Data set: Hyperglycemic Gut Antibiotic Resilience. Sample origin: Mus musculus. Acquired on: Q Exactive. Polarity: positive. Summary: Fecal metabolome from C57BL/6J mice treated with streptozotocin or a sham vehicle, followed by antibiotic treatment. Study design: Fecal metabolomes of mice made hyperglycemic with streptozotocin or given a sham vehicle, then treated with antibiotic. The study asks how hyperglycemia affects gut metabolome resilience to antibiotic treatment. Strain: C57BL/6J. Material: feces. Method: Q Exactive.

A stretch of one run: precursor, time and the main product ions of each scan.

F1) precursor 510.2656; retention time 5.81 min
69.0690 : 21 / 70.0643 : 28 / 81.0689 : 5 / 95.0842 : 7 / 107.0590 : 30 / 116.0692 : 70 / 120.0793 : 58 / 125.0697 : 10 / 152.0799 : 54 / 153.0639 : 35 / 220.1417 : 100 / 248.1360 : 68 / 263.1357 : 44 / 395.2024 : 5

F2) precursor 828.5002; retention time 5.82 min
69.0326 : 16 / 85.0273 : 100 / 95.0842 : 6 / 97.0272 : 54 / 99.0429 : 5 / 109.0271 : 10 / 115.0375 : 13 / 127.0373 : 27 / 145.0475 : 22 / 157.0475 : 11 / 175.0580 : 75 / 205.0679 : 21 / 439.3513 : 9 / 457.3638 : 9

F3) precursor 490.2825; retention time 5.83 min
69.0690 : 11 / 70.0644 : 9 / 81.0687 : 6 / 84.0797 : 4 / 86.0953 : 100 / 93.0687 : 4 / 105.0684 : 4 / 116.0691 : 26 / 229.1520 : 5 / 234.1458 : 16 / 262.1400 : 16 / 454.2904 : 6 / 472.3002 : 14 / 490.2860 : 4

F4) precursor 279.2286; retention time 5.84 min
55.0538 : 8 / 67.0535 : 39 / 69.0690 : 9 / 79.0533 : 8 / 81.0689 : 43 / 93.0687 : 8 / 95.0844 : 36 / 109.0998 : 15 / 121.0996 : 7 / 123.1152 : 7 / 173.0496 : 16 / 201.0439 : 55 / 219.0541 : 100 / 279.2277 : 18

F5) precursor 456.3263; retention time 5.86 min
60.0802 : 18 / 67.0535 : 8 / 69.0691 : 6 / 79.0532 : 6 / 81.0689 : 10 / 85.0273 : 100 / 93.0687 : 8 / 95.0844 : 7 / 107.0841 : 5 / 121.0997 : 10 / 135.1152 : 7 / 144.1000 : 5 / 277.2128 : 5 / 456.3259 : 89

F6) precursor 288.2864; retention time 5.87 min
57.0694 : 21 / 70.0643 : 11 / 71.0846 : 12 / 85.1001 : 6 / 88.0746 : 19 / 106.0849 : 30 / 228.2291 : 1 / 288.2859 : 100

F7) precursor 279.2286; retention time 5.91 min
55.0538 : 4 / 67.0535 : 24 / 69.0691 : 5 / 79.0533 : 6 / 81.0689 : 23 / 93.0687 : 6 / 95.0843 : 22 / 109.0999 : 10 / 121.0995 : 4 / 123.1155 : 4 / 173.0493 : 14 / 201.0439 : 50 / 219.0541 : 100 / 279.2282 : 14

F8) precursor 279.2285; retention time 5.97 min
55.0538 : 4 / 67.0535 : 21 / 69.0690 : 4 / 79.0532 : 5 / 81.0688 : 25 / 93.0687 : 6 / 95.0843 : 21 / 109.0998 : 9 / 123.1151 : 4 / 173.0492 : 12 / 201.0438 : 49 / 219.0540 : 100 / 261.2169 : 4 / 279.2274 : 13

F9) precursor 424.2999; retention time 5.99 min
69.0690 : 10 / 81.0690 : 14 / 91.0531 : 10 / 93.0689 : 19 / 95.0845 : 18 / 105.0686 : 12 / 107.0840 : 14 / 109.1000 : 10 / 119.0841 : 15 / 133.0998 : 10 / 145.0995 : 12 / 353.2426 : 33 / 371.2531 : 100 / 424.2988 : 27

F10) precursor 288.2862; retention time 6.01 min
57.0694 : 16 / 70.0643 : 13 / 71.0847 : 7 / 85.1000 : 3 / 88.0746 : 22 / 106.0850 : 25 / 183.1065 : 1 / 213.9872 : 1 / 270.2764 : 1 / 288.2859 : 100

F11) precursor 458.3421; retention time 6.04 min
50.9268 : 3 / 57.0330 : 3 / 60.0802 : 15 / 67.0535 : 4 / 69.0690 : 4 / 81.0689 : 6 / 83.0845 : 3 / 85.0273 : 100 / 95.0844 : 5 / 121.0997 : 3 / 135.1152 : 3 / 144.1002 : 3 / 315.2488 : 7 / 458.3416 : 71

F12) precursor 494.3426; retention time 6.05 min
54.9268 : 3 / 55.0538 : 3 / 57.0330 : 4 / 60.0802 : 16 / 67.0535 : 4 / 81.0688 : 6 / 85.0273 : 100 / 95.0844 : 4 / 104.1057 : 5 / 123.0425 : 55 / 144.0999 : 3 / 333.2379 : 9 / 435.2669 : 4 / 494.3421 : 73

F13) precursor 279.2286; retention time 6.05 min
67.0534 : 11 / 69.0690 : 3 / 79.0530 : 3 / 81.0688 : 14 / 93.0685 : 3 / 95.0478 : 3 / 95.0843 : 10 / 109.1001 : 4 / 149.0211 : 3 / 171.0331 : 3 / 173.0493 : 14 / 201.0438 : 48 / 219.0540 : 100 / 279.2273 : 8

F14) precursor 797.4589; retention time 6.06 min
81.0689 : 40 / 85.0273 : 50 / 95.0115 : 33 / 95.0843 : 75 / 107.0841 : 48 / 109.0998 : 55 / 119.0842 : 37 / 121.0994 : 34 / 133.0994 : 29 / 141.0164 : 100 / 163.0582 : 28 / 203.1768 : 37 / 423.3562 : 91 / 441.3667 : 84

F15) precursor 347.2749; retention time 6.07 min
55.0538 : 24 / 67.0534 : 70 / 69.0690 : 34 / 79.0532 : 23 / 81.0688 : 95 / 93.0687 : 35 / 95.0843 : 82 / 107.0841 : 21 / 109.0999 : 45 / 121.0997 : 23 / 123.1152 : 22 / 135.1151 : 17 / 261.2177 : 27 / 279.2281 : 100

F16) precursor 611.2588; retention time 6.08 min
95.0842 : 12 / 126.0203 : 80 / 157.0985 : 16 / 183.1148 : 14 / 208.0615 : 23 / 211.1456 : 12 / 227.1393 : 18 / 335.2320 : 43 / 353.2441 : 14 / 460.2447 : 30 / 478.2557 : 100 / 496.2650 : 25 / 514.2757 : 53 / 531.3050 : 13

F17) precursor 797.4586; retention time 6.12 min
81.0688 : 35 / 85.0274 : 47 / 95.0844 : 65 / 107.0842 : 43 / 109.0998 : 52 / 119.0841 : 39 / 121.0996 : 35 / 133.0997 : 30 / 135.1154 : 35 / 141.0164 : 100 / 163.0584 : 30 / 203.1770 : 32 / 423.3562 : 97 / 441.3668 : 80

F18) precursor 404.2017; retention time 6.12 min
69.0327 : 15 / 79.0532 : 4 / 81.0689 : 4 / 83.0481 : 5 / 85.0272 : 4 / 91.0530 : 4 / 93.0687 : 22 / 105.0686 : 100 / 111.0427 : 3 / 121.0633 : 40 / 129.0530 : 6 / 147.0631 : 5 / 267.1184 : 4 / 387.1752 : 3

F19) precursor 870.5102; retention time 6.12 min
69.0327 : 21 / 81.0325 : 9 / 85.0273 : 100 / 97.0272 : 36 / 99.0429 : 7 / 109.0271 : 54 / 115.0376 : 13 / 127.0374 : 55 / 145.0478 : 12 / 157.0477 : 11 / 169.0473 : 7 / 175.0580 : 67 / 187.0576 : 13 / 205.0681 : 73

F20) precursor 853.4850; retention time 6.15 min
53.0382 : 18 / 69.0327 : 23 / 81.0325 : 42 / 85.0273 : 23 / 95.0842 : 16 / 97.0272 : 36 / 99.0428 : 12 / 109.0271 : 100 / 127.0374 : 91 / 169.0475 : 22 / 187.0579 : 52 / 247.0780 : 45 / 439.3520 : 12 / 457.3628 : 13

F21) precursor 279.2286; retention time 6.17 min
67.0535 : 15 / 69.0691 : 4 / 79.0532 : 5 / 81.0688 : 18 / 93.0687 : 5 / 95.0843 : 14 / 109.0998 : 7 / 123.1150 : 3 / 171.0336 : 4 / 173.0492 : 16 / 201.0438 : 54 / 219.0540 : 100 / 261.2171 : 3 / 279.2283 : 16

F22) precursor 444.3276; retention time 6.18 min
55.0538 : 2 / 57.0330 : 3 / 57.0694 : 2 / 60.0802 : 12 / 69.0691 : 3 / 81.0689 : 3 / 83.0845 : 2 / 85.0273 : 100 / 93.0688 : 2 / 95.0844 : 2 / 97.0999 : 2 / 121.0997 : 2 / 144.1002 : 3 / 287.2188 : 2

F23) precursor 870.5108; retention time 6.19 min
53.0382 : 10 / 69.0326 : 29 / 81.0325 : 27 / 85.0273 : 76 / 97.0272 : 45 / 99.0426 : 8 / 109.0271 : 100 / 127.0374 : 83 / 145.0476 : 9 / 169.0474 : 18 / 175.0578 : 41 / 187.0577 : 36 / 205.0682 : 40 / 247.0781 : 32

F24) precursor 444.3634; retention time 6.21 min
55.0537 : 2 / 57.0330 : 3 / 60.0802 : 13 / 67.0536 : 3 / 69.0691 : 4 / 81.0689 : 4 / 83.0848 : 2 / 85.0273 : 100 / 93.0687 : 2 / 95.0845 : 3 / 109.0996 : 2 / 144.1002 : 2 / 388.1861 : 2 / 444.3674 : 50

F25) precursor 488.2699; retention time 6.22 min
69.0691 : 8 / 70.0643 : 37 / 85.0273 : 1 / 86.0953 : 100 / 91.0530 : 4 / 116.0692 : 86 / 229.1514 : 1 / 232.1301 : 2 / 260.1243 : 1 / 373.2070 : 1

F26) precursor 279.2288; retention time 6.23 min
67.0535 : 16 / 69.0691 : 5 / 79.0532 : 5 / 81.0688 : 18 / 93.0688 : 6 / 95.0480 : 5 / 95.0843 : 15 / 107.0843 : 4 / 109.0997 : 6 / 173.0493 : 12 / 201.0438 : 48 / 219.0541 : 100 / 261.2177 : 4 / 279.2279 : 17

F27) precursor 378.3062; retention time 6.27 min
68.0486 : 3 / 83.0594 : 6 / 95.0592 : 42 / 96.0670 : 3 / 107.0590 : 3 / 109.0748 : 4 / 121.0745 : 3 / 122.0699 : 4 / 122.0822 : 6 / 303.2754 : 4 / 305.2911 : 46 / 332.3015 : 36 / 334.3165 : 7 / 378.3060 : 100

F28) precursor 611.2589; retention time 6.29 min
126.0204 : 88 / 157.0993 : 16 / 183.1147 : 15 / 208.0610 : 19 / 209.1299 : 12 / 227.1400 : 14 / 235.1459 : 15 / 317.2215 : 14 / 335.2325 : 55 / 460.2451 : 33 / 478.2554 : 100 / 496.2670 : 24 / 514.2774 : 56 / 531.3054 : 17

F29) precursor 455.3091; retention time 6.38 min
70.0643 : 57 / 81.0688 : 19 / 84.0798 : 12 / 93.0687 : 17 / 95.0842 : 13 / 105.0686 : 15 / 107.0842 : 17 / 109.0999 : 15 / 121.0995 : 14 / 133.0997 : 17 / 137.0944 : 13 / 145.0996 : 12 / 165.0890 : 100 / 205.1198 : 27

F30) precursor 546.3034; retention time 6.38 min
55.0539 : 9 / 81.0687 : 14 / 93.0687 : 11 / 95.0843 : 10 / 97.1000 : 10 / 105.0685 : 10 / 107.0842 : 9 / 109.0999 : 9 / 133.0994 : 11 / 145.0993 : 16 / 159.1154 : 13 / 395.2894 : 43 / 413.2993 : 100 / 466.3489 : 47

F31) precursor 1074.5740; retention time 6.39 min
70.0643 : 80 / 86.0953 : 18 / 116.0692 : 19 / 120.0793 : 21 / 130.0482 : 14 / 147.0746 : 26 / 243.1459 : 14 / 244.1260 : 100 / 259.1764 : 11 / 263.1357 : 11 / 271.1399 : 10 / 287.1716 : 47 / 315.1655 : 12 / 357.2073 : 9

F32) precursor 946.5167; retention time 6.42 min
70.0643 : 31 / 86.0953 : 53 / 91.0530 : 21 / 116.0692 : 68 / 120.0793 : 44 / 174.0893 : 19 / 243.1460 : 46 / 259.1771 : 24 / 263.1358 : 30 / 271.1407 : 33 / 287.1716 : 100 / 315.1663 : 36 / 412.2166 : 18 / 462.2325 : 31

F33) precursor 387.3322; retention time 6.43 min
67.0535 : 9 / 69.0691 : 11 / 79.0532 : 9 / 81.0689 : 6 / 84.0797 : 8 / 86.0953 : 100 / 91.0531 : 9 / 93.0687 : 8 / 95.0843 : 4 / 103.1218 : 5 / 105.0687 : 23 / 119.0841 : 4 / 131.0840 : 4 / 387.3317 : 63

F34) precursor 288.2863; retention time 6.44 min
55.0538 : 1 / 57.0694 : 12 / 60.0440 : 1 / 66.9224 : 1 / 70.0643 : 12 / 71.0846 : 5 / 74.9367 : 1 / 85.1001 : 3 / 86.0588 : 1 / 88.0745 : 19 / 102.0900 : 2 / 106.0850 : 16 / 270.2740 : 4 / 288.2860 : 100

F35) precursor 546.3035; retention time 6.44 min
81.0688 : 8 / 84.0797 : 12 / 95.0843 : 8 / 97.0999 : 8 / 107.0841 : 11 / 109.0998 : 7 / 119.0842 : 8 / 121.0996 : 7 / 145.0991 : 11 / 157.0991 : 7 / 159.1147 : 14 / 395.2891 : 36 / 413.2992 : 100 / 466.3482 : 55

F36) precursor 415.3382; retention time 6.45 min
67.0535 : 11 / 72.0799 : 36 / 79.0531 : 9 / 81.0688 : 9 / 91.0531 : 11 / 93.0686 : 10 / 95.0843 : 8 / 97.0748 : 8 / 105.0685 : 8 / 107.0842 : 6 / 114.1012 : 18 / 119.0841 : 9 / 356.2893 : 6 / 415.3374 : 100

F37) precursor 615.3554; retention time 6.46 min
126.0204 : 18 / 162.0528 : 100 / 190.0472 : 23 / 208.0577 : 80 / 209.1297 : 7 / 227.1401 : 7 / 337.2473 : 9 / 355.2583 : 20 / 462.2607 : 11 / 463.2635 : 10 / 464.2617 : 17 / 480.2715 : 8 / 482.2726 : 9 / 500.2816 : 7

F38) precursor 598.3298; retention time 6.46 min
81.0688 : 2 / 105.0686 : 2 / 107.0841 : 2 / 119.0841 : 3 / 126.0205 : 2 / 134.0582 : 2 / 145.0992 : 2 / 162.0529 : 100 / 190.0473 : 17 / 208.0578 : 70 / 228.0981 : 2 / 355.2581 : 19 / 464.2742 : 2 / 465.2797 : 2

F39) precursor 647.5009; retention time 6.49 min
55.0538 : 14 / 67.0535 : 45 / 69.0690 : 20 / 81.0689 : 65 / 93.0687 : 23 / 95.0843 : 61 / 107.0841 : 15 / 109.0998 : 35 / 121.0997 : 16 / 123.1153 : 16 / 135.1151 : 13 / 261.2179 : 21 / 279.2282 : 100 / 297.2386 : 80

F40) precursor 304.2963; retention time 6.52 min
58.0646 : 34 / 62.0493 : 1 / 63.0594 : 1 / 69.0326 : 1 / 91.0531 : 100 / 113.0582 : 2 / 142.1833 : 1 / 212.2346 : 27 / 304.2959 : 100

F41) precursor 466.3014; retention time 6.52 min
75.0254 : 5 / 81.0688 : 5 / 83.0593 : 7 / 84.0797 : 8 / 85.0273 : 4 / 93.0438 : 5 / 95.0593 : 6 / 95.0843 : 4 / 110.0699 : 100 / 156.0748 : 30 / 413.2988 : 6 / 420.2939 : 5 / 430.3107 : 4 / 466.2975 : 22

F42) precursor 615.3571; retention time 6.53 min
105.0687 : 6 / 119.0842 : 6 / 126.0204 : 14 / 162.0529 : 100 / 190.0475 : 20 / 208.0578 : 71 / 209.1300 : 6 / 337.2475 : 6 / 355.2581 : 20 / 462.2606 : 8 / 463.2639 : 7 / 464.2624 : 13 / 482.2740 : 8 / 500.2837 : 6

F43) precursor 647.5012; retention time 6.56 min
55.0538 : 15 / 67.0535 : 50 / 69.0691 : 23 / 79.0532 : 20 / 81.0688 : 69 / 93.0687 : 25 / 95.0843 : 61 / 107.0842 : 17 / 109.0999 : 39 / 121.0996 : 19 / 123.1153 : 15 / 261.2176 : 21 / 279.2281 : 100 / 297.2385 : 82

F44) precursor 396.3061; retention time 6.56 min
55.0538 : 5 / 57.0331 : 5 / 57.0694 : 3 / 67.0535 : 5 / 69.0691 : 8 / 70.0642 : 3 / 79.0531 : 3 / 81.0687 : 4 / 83.0843 : 4 / 85.0273 : 13 / 93.0687 : 2 / 95.0844 : 4 / 96.0432 : 100 / 396.3053 : 75

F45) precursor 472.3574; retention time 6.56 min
57.0331 : 4 / 57.0695 : 3 / 60.0802 : 17 / 67.0535 : 4 / 69.0691 : 4 / 81.0688 : 6 / 83.0844 : 3 / 85.0273 : 100 / 95.0843 : 6 / 109.0999 : 3 / 121.0997 : 3 / 144.0996 : 3 / 315.2494 : 7 / 472.3520 : 58

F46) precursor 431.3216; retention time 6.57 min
56.0490 : 2 / 67.0535 : 4 / 79.0532 : 3 / 81.0688 : 4 / 84.0797 : 100 / 91.0530 : 4 / 93.0687 : 3 / 95.0841 : 2 / 105.0682 : 2 / 119.0839 : 3 / 130.0846 : 11 / 147.1109 : 4 / 368.2890 : 2 / 431.3206 : 12

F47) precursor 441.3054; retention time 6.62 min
67.0535 : 8 / 70.0643 : 89 / 79.0533 : 7 / 81.0688 : 8 / 91.0530 : 9 / 93.0688 : 5 / 95.0845 : 6 / 97.0748 : 4 / 105.0686 : 6 / 107.0842 : 5 / 115.0852 : 100 / 119.0842 : 5 / 121.0996 : 4 / 131.0839 : 5

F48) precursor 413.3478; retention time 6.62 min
67.0535 : 10 / 69.0691 : 11 / 79.0532 : 10 / 81.0687 : 6 / 84.0797 : 9 / 86.0953 : 100 / 91.0531 : 10 / 93.0687 : 8 / 95.0844 : 5 / 103.1217 : 6 / 105.0687 : 8 / 119.0840 : 5 / 131.0840 : 5 / 413.3470 : 73

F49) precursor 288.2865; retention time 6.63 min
55.0537 : 1 / 57.0694 : 15 / 70.0643 : 13 / 71.0846 : 8 / 85.1000 : 4 / 86.0594 : 1 / 87.0351 : 1 / 88.0746 : 25 / 102.0900 : 2 / 106.0850 : 22 / 129.9227 : 1 / 251.8647 : 1 / 270.2760 : 2 / 288.2863 : 100

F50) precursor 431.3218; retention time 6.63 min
67.0535 : 4 / 79.0532 : 5 / 81.0689 : 3 / 84.0797 : 100 / 91.0531 : 5 / 93.0688 : 6 / 95.0844 : 4 / 105.0686 : 4 / 119.0842 : 3 / 121.0994 : 2 / 130.0847 : 11 / 131.0837 : 2 / 147.1114 : 4 / 431.3180 : 14

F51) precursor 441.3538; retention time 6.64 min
67.0535 : 11 / 70.0643 : 25 / 72.0799 : 35 / 79.0532 : 13 / 81.0689 : 9 / 91.0531 : 13 / 93.0687 : 12 / 95.0844 : 8 / 97.0748 : 8 / 105.0685 : 9 / 114.1012 : 16 / 115.0851 : 32 / 119.0843 : 6 / 441.3527 : 100

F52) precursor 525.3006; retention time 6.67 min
67.0534 : 2 / 70.0641 : 4 / 81.0689 : 2 / 84.0796 : 3 / 86.0954 : 6 / 95.0844 : 2 / 98.9829 : 2 / 116.0693 : 5 / 129.0682 : 3 / 156.0786 : 6 / 184.0734 : 100 / 229.1521 : 3 / 269.1611 : 30 / 297.1558 : 36

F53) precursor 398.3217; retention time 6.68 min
55.0537 : 3 / 57.0330 : 4 / 60.0802 : 11 / 67.0534 : 3 / 69.0689 : 5 / 70.0642 : 4 / 81.0687 : 3 / 83.0844 : 4 / 85.0273 : 100 / 86.0953 : 7 / 93.0687 : 3 / 95.0843 : 4 / 339.2469 : 6 / 398.3207 : 60

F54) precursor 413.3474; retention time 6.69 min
67.0535 : 11 / 69.0691 : 15 / 79.0533 : 11 / 81.0688 : 9 / 84.0797 : 13 / 86.0953 : 100 / 91.0530 : 12 / 93.0687 : 9 / 95.0842 : 9 / 103.1216 : 8 / 105.0686 : 9 / 119.0840 : 6 / 131.0840 : 6 / 413.3463 : 76

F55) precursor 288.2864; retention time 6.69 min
56.0260 : 1 / 57.0694 : 15 / 70.0643 : 13 / 71.0846 : 8 / 85.0998 : 3 / 88.0746 : 22 / 102.0903 : 1 / 106.0849 : 27 / 134.9258 : 1 / 236.0613 : 1 / 265.2189 : 1 / 270.2748 : 2 / 288.2859 : 100

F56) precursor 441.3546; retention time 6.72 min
70.0643 : 46 / 72.0799 : 33 / 79.0532 : 21 / 81.0689 : 25 / 91.0531 : 21 / 93.0687 : 23 / 95.0843 : 27 / 105.0685 : 24 / 107.0841 : 24 / 115.0851 : 31 / 119.0841 : 24 / 121.0995 : 20 / 145.0993 : 21 / 441.3536 : 100

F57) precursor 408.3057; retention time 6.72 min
81.0688 : 10 / 93.0687 : 10 / 95.0843 : 11 / 105.0685 : 10 / 107.0842 : 12 / 119.0840 : 10 / 121.0996 : 8 / 133.0995 : 10 / 159.1146 : 8 / 213.1614 : 10 / 337.2480 : 35 / 355.2583 : 100 / 373.2687 : 47 / 408.3055 : 20

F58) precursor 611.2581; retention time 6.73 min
95.0844 : 15 / 119.0840 : 15 / 126.0204 : 93 / 157.0994 : 18 / 208.0613 : 19 / 209.1299 : 16 / 227.1402 : 13 / 317.2206 : 18 / 335.2318 : 53 / 460.2444 : 40 / 478.2560 : 100 / 496.2657 : 22 / 514.2762 : 58 / 531.2981 : 19

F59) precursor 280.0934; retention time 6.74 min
55.0538 : 13 / 67.0535 : 57 / 69.0691 : 15 / 79.0532 : 15 / 81.0688 : 68 / 93.0687 : 18 / 95.0843 : 56 / 109.0998 : 25 / 123.1153 : 12 / 201.0439 : 19 / 202.0475 : 16 / 219.0540 : 40 / 220.0573 : 31 / 280.0929 : 100

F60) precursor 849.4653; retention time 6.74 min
86.0953 : 76 / 91.0530 : 30 / 112.1106 : 22 / 116.0691 : 35 / 124.1106 : 18 / 141.1368 : 24 / 174.0890 : 24 / 229.1515 : 16 / 243.1459 : 45 / 259.1771 : 33 / 271.1405 : 35 / 287.1714 : 100 / 315.1656 : 30 / 480.2427 : 85

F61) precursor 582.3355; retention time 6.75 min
81.0689 : 2 / 95.0844 : 2 / 105.0686 : 2 / 107.0841 : 2 / 145.0995 : 3 / 146.0582 : 100 / 147.1151 : 2 / 159.1149 : 2 / 174.0528 : 24 / 185.1299 : 2 / 192.0631 : 61 / 199.1455 : 2 / 239.1763 : 2 / 355.2581 : 21

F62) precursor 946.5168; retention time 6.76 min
70.0643 : 31 / 86.0953 : 61 / 91.0530 : 22 / 116.0692 : 74 / 120.0793 : 42 / 174.0893 : 20 / 243.1460 : 46 / 259.1769 : 23 / 263.1355 : 25 / 271.1407 : 34 / 287.1716 : 100 / 299.1358 : 19 / 315.1660 : 31 / 462.2336 : 25

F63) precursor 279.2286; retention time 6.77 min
55.0537 : 10 / 67.0535 : 39 / 69.0691 : 11 / 79.0532 : 10 / 81.0688 : 47 / 93.0687 : 12 / 95.0843 : 41 / 107.0841 : 9 / 109.0999 : 18 / 121.0998 : 10 / 173.0492 : 15 / 201.0437 : 80 / 219.0540 : 100 / 279.2279 : 29

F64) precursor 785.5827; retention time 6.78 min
81.0689 : 13 / 93.0687 : 10 / 95.0843 : 13 / 105.0685 : 7 / 107.0842 : 11 / 109.0998 : 9 / 121.0996 : 8 / 133.0995 : 8 / 135.1152 : 11 / 147.1148 : 7 / 161.1303 : 7 / 215.1768 : 8 / 339.2636 : 11 / 357.2739 : 100

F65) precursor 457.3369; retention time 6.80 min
67.0535 : 5 / 70.0643 : 3 / 79.0532 : 4 / 81.0689 : 4 / 84.0797 : 100 / 91.0531 : 5 / 93.0688 : 4 / 95.0844 : 4 / 105.0686 : 3 / 119.0840 : 3 / 130.0847 : 11 / 131.0839 : 3 / 147.1109 : 4 / 457.3358 : 12

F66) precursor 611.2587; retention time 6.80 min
126.0205 : 83 / 157.0995 : 15 / 208.0610 : 26 / 209.1300 : 17 / 227.1404 : 15 / 235.1453 : 14 / 317.2223 : 20 / 335.2326 : 53 / 353.2427 : 13 / 460.2453 : 29 / 478.2560 : 100 / 496.2676 : 28 / 514.2775 : 54 / 531.3035 : 15

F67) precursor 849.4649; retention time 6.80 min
70.0643 : 18 / 86.0953 : 64 / 91.0530 : 25 / 116.0691 : 29 / 120.0794 : 17 / 124.1106 : 16 / 141.1369 : 23 / 174.0890 : 26 / 243.1456 : 51 / 259.1773 : 34 / 271.1408 : 26 / 287.1714 : 100 / 315.1664 : 29 / 480.2431 : 87

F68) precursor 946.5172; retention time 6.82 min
70.0643 : 22 / 86.0954 : 52 / 91.0530 : 20 / 116.0692 : 60 / 120.0793 : 44 / 243.1460 : 46 / 259.1771 : 26 / 263.1359 : 29 / 271.1409 : 32 / 287.1717 : 100 / 297.1558 : 17 / 315.1662 : 33 / 462.2331 : 25 / 577.2955 : 21

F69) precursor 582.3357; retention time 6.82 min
67.0535 : 2 / 81.0689 : 3 / 93.0689 : 2 / 95.0842 : 2 / 105.0685 : 3 / 107.0843 : 2 / 128.0481 : 2 / 145.0991 : 3 / 146.0583 : 100 / 157.0990 : 2 / 159.1152 : 3 / 174.0529 : 25 / 192.0631 : 60 / 355.2586 : 20

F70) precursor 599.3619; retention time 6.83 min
81.0689 : 3 / 93.0687 : 2 / 95.0844 : 4 / 105.0686 : 2 / 107.0844 : 3 / 119.0839 : 4 / 145.0995 : 3 / 146.0583 : 100 / 159.1148 : 3 / 162.0530 : 3 / 174.0527 : 28 / 192.0631 : 78 / 208.0579 : 2 / 355.2586 : 28

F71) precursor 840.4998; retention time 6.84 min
69.0327 : 20 / 81.0324 : 33 / 85.0274 : 28 / 97.0273 : 31 / 99.0428 : 10 / 103.0378 : 8 / 109.0271 : 100 / 127.0374 : 76 / 169.0472 : 28 / 175.0576 : 10 / 187.0580 : 47 / 229.0676 : 13 / 247.0775 : 40 / 409.3412 : 8

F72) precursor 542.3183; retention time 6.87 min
60.0803 : 17 / 67.0535 : 4 / 71.0722 : 6 / 79.0533 : 4 / 81.0689 : 3 / 84.0798 : 4 / 86.0954 : 59 / 95.0843 : 3 / 98.9830 : 4 / 104.1058 : 100 / 124.9984 : 28 / 184.0712 : 92 / 524.3040 : 7 / 542.3175 : 28

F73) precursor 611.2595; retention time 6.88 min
81.0689 : 14 / 95.0845 : 18 / 119.0841 : 14 / 126.0204 : 75 / 157.0990 : 15 / 208.0613 : 14 / 235.1445 : 14 / 317.2225 : 19 / 335.2331 : 49 / 353.2425 : 16 / 460.2449 : 36 / 478.2569 : 100 / 496.2662 : 26 / 514.2771 : 64

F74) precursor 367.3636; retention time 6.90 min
55.0538 : 7 / 67.0535 : 7 / 69.0691 : 14 / 70.0642 : 11 / 72.0799 : 4 / 79.0533 : 5 / 81.0689 : 10 / 83.0845 : 5 / 86.0954 : 100 / 93.0686 : 4 / 95.0844 : 10 / 103.1218 : 7 / 350.3375 : 8 / 367.3661 : 65

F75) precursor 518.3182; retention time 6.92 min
60.0802 : 15 / 67.0535 : 3 / 69.0691 : 2 / 71.0720 : 6 / 81.0687 : 4 / 86.0953 : 52 / 93.0686 : 4 / 95.0842 : 2 / 98.9829 : 4 / 104.1057 : 100 / 124.9983 : 24 / 184.0710 : 89 / 500.3065 : 6 / 518.3178 : 27

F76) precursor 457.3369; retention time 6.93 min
67.0535 : 5 / 79.0533 : 4 / 81.0688 : 5 / 84.0797 : 100 / 91.0531 : 5 / 93.0688 : 5 / 95.0844 : 3 / 105.0685 : 3 / 119.0841 : 4 / 130.0846 : 13 / 131.0844 : 4 / 147.1111 : 4 / 165.0891 : 6 / 457.3357 : 16

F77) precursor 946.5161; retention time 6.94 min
70.0642 : 25 / 86.0952 : 48 / 116.0692 : 71 / 120.0793 : 36 / 141.1370 : 16 / 243.1456 : 40 / 259.1777 : 19 / 263.1358 : 28 / 271.1411 : 29 / 287.1718 : 100 / 315.1660 : 41 / 412.2184 : 19 / 462.2332 : 18 / 577.2939 : 22

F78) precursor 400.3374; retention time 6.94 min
57.0331 : 2 / 57.0694 : 4 / 60.0803 : 11 / 71.0846 : 2 / 72.0801 : 3 / 81.0688 : 3 / 84.0797 : 2 / 85.0273 : 100 / 86.0953 : 6 / 95.0844 : 3 / 133.0594 : 4 / 144.1003 : 3 / 341.2657 : 4 / 400.3372 : 49

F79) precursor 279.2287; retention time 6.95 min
67.0535 : 33 / 69.0690 : 8 / 79.0531 : 9 / 81.0688 : 35 / 93.0688 : 10 / 95.0843 : 36 / 107.0842 : 7 / 109.0997 : 15 / 121.0996 : 7 / 173.0493 : 14 / 201.0438 : 51 / 219.0540 : 100 / 261.2174 : 7 / 279.2280 : 26

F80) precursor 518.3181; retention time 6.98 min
60.0802 : 16 / 67.0534 : 6 / 70.0643 : 15 / 71.0722 : 5 / 79.0533 : 4 / 81.0689 : 6 / 86.0953 : 55 / 93.0688 : 4 / 95.0842 : 5 / 104.1057 : 100 / 124.9982 : 25 / 184.0711 : 95 / 500.3105 : 8 / 518.3171 : 27

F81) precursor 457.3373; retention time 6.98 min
67.0534 : 8 / 69.0689 : 4 / 79.0533 : 4 / 81.0689 : 6 / 84.0797 : 100 / 91.0533 : 6 / 93.0687 : 6 / 95.0844 : 5 / 105.0685 : 5 / 109.0998 : 5 / 130.0847 : 11 / 147.1121 : 4 / 165.0889 : 8 / 457.3361 : 12

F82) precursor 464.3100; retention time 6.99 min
67.0534 : 8 / 79.0532 : 14 / 81.0689 : 9 / 91.0531 : 20 / 93.0687 : 17 / 95.0842 : 5 / 103.0530 : 5 / 105.0686 : 11 / 117.0684 : 8 / 119.0841 : 8 / 121.0633 : 100 / 131.0840 : 9 / 138.0896 : 13 / 145.0992 : 5

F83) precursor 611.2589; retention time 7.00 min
95.0843 : 14 / 126.0203 : 75 / 157.0997 : 14 / 183.1147 : 16 / 208.0609 : 23 / 227.1391 : 13 / 235.1455 : 17 / 253.1553 : 15 / 317.2227 : 20 / 335.2319 : 55 / 460.2460 : 33 / 478.2561 : 100 / 496.2650 : 23 / 514.2753 : 57

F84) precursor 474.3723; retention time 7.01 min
60.0803 : 11 / 69.0691 : 3 / 73.0275 : 7 / 84.0798 : 3 / 86.0954 : 5 / 95.0843 : 2 / 104.1057 : 100 / 128.1058 : 7 / 132.1004 : 11 / 165.0892 : 2 / 170.1160 : 4 / 438.2940 : 16 / 456.3039 : 9 / 474.3736 : 52

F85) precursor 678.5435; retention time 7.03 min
67.0535 : 52 / 81.0689 : 81 / 93.0686 : 30 / 95.0843 : 79 / 107.0843 : 24 / 109.0999 : 48 / 121.0997 : 30 / 123.1153 : 26 / 135.1151 : 23 / 261.2186 : 25 / 279.2280 : 88 / 297.2386 : 100 / 311.2533 : 21 / 329.2633 : 42

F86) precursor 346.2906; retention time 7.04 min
55.0538 : 21 / 67.0535 : 80 / 69.0690 : 24 / 79.0532 : 20 / 81.0688 : 100 / 83.0844 : 16 / 93.0687 : 26 / 95.0843 : 86 / 107.0842 : 17 / 109.0998 : 51 / 121.0997 : 25 / 123.1153 : 24 / 261.2178 : 22 / 279.2281 : 43

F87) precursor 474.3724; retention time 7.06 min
58.0646 : 1 / 59.0725 : 1 / 60.0802 : 10 / 69.0691 : 1 / 73.0275 : 7 / 86.0953 : 5 / 104.1057 : 100 / 128.1054 : 2 / 132.1003 : 11 / 438.2945 : 5 / 456.3070 : 3 / 474.3730 : 57

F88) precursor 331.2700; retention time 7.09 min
55.0538 : 25 / 67.0534 : 75 / 68.0568 : 27 / 69.0690 : 32 / 79.0532 : 23 / 81.0688 : 100 / 82.0721 : 45 / 93.0687 : 23 / 95.0843 : 77 / 96.0876 : 43 / 109.0998 : 38 / 110.1031 : 25 / 280.2313 : 41 / 281.2344 : 55

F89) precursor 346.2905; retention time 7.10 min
55.0538 : 22 / 67.0535 : 75 / 69.0690 : 20 / 79.0532 : 19 / 81.0688 : 100 / 83.0844 : 17 / 93.0688 : 24 / 95.0843 : 74 / 107.0840 : 17 / 109.0998 : 43 / 121.0998 : 21 / 123.1152 : 25 / 261.2178 : 23 / 279.2281 : 44

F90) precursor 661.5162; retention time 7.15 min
55.0538 : 18 / 67.0534 : 54 / 69.0690 : 25 / 81.0688 : 74 / 93.0687 : 23 / 95.0843 : 64 / 107.0842 : 18 / 109.0998 : 42 / 121.0996 : 21 / 123.1153 : 20 / 261.2173 : 23 / 279.2281 : 100 / 297.2383 : 69 / 329.2634 : 17

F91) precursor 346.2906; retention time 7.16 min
55.0538 : 20 / 67.0535 : 76 / 69.0690 : 29 / 79.0532 : 18 / 81.0688 : 100 / 93.0687 : 24 / 95.0843 : 88 / 107.0844 : 21 / 109.0999 : 55 / 121.0996 : 24 / 123.1151 : 28 / 243.2077 : 16 / 261.2179 : 23 / 279.2281 : 55
